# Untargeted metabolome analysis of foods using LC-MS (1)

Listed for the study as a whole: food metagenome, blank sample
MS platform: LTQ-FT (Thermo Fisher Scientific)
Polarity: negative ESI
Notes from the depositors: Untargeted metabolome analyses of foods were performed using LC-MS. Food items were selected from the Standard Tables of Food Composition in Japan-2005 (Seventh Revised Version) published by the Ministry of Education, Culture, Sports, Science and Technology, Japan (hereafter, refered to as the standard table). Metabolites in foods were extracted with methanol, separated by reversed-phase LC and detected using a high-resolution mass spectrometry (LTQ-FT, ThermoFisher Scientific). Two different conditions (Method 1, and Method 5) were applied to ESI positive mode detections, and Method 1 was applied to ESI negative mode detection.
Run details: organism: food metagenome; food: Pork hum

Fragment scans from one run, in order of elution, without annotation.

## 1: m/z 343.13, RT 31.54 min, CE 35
325.28	28
324.40	20
313.02	24
305.13	35
300.27	28
299.15	878
297.23	40
282.23	44
267.21	25
237.15	999
193.16	26
191.06	314
180.11	350
178.99	372
172.07	32
163.09	73
119.09	67

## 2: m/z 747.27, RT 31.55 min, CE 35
729.33	999
728.63	72
725.00	28
711.26	34
618.34	41
600.31	33
583.34	47
485.34	84

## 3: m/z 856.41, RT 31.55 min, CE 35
839.67	26
838.50	999
820.40	22
794.31	24
710.41	146
666.45	20
612.25	31
582.31	22
538.54	22

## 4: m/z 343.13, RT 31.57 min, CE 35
299.16	977
297.24	26
282.11	28
267.25	28
237.08	999
193.09	33
191.12	274
180.11	354
179.00	377
163.01	131
162.06	39
131.05	21
119.01	79
106.93	32

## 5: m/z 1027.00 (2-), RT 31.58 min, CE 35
1998.60	230
1996.28	217
1986.30	183
1976.74	296
1946.77	850
1159.01	165
1030.58	324
1012.87	220
1009.21	999
1005.17	172
1001.26	162
988.49	161
987.47	908
933.94	300
922.16	213
913.57	232
796.95	205
790.95	185

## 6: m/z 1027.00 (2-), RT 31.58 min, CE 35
1030.41	128
1012.42	93
1008.97	999
1005.73	96
1005.05	72
1004.36	82
1000.08	100
996.03	98
987.42	736
944.79	59
943.35	123
921.99	292
912.97	243
904.50	54
820.30	65
731.35	93
602.33	78
505.39	74

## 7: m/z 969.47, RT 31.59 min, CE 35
960.67	26
951.61	358
950.85	33
947.23	27
939.47	999
937.84	42
934.06	20
921.65	22
916.38	25
852.67	26
735.36	39
621.46	44
604.35	180
598.46	91
568.46	108
484.18	29
370.28	34

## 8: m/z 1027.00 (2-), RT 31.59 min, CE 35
1975.98	179
1031.59	70
1012.47	68
1010.14	195
1009.48	999
1006.45	68
1005.54	142
1000.50	60
996.65	123
988.44	325
987.45	420
944.42	67
943.47	96
923.10	81
922.39	360
913.39	240
904.34	71
877.60	60

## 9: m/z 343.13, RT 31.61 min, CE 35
325.21	20
299.20	999
297.17	22
282.23	40
267.25	21
237.09	966
193.09	47
191.11	293
180.01	395
179.02	378
162.98	98
162.04	40
119.01	71
107.01	30

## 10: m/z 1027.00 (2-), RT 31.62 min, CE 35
1031.53	44
1030.49	95
1012.57	72
1009.25	999
1005.55	145
1004.70	96
1000.25	50
996.08	68
988.46	235
987.48	659
943.52	113
922.21	371
913.21	273
904.23	86
820.40	60
813.08	74
731.46	45
505.32	78

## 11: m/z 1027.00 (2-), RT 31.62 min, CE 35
1963.50	206
1030.71	189
1012.39	174
1009.18	921
1008.48	104
1005.74	93
1005.09	121
1004.41	114
999.77	124
996.01	162
987.46	999
986.80	104
943.35	158
922.02	377
912.99	200
904.01	87
820.48	114
505.51	90

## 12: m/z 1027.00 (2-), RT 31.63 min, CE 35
1031.47	88
1030.52	112
1012.51	95
1009.71	999
1008.99	474
1005.64	235
1004.43	103
1000.60	122
996.81	169
988.52	370
987.47	677
943.49	155
923.09	113
922.26	413
913.70	220
913.02	190
820.51	83
505.34	101
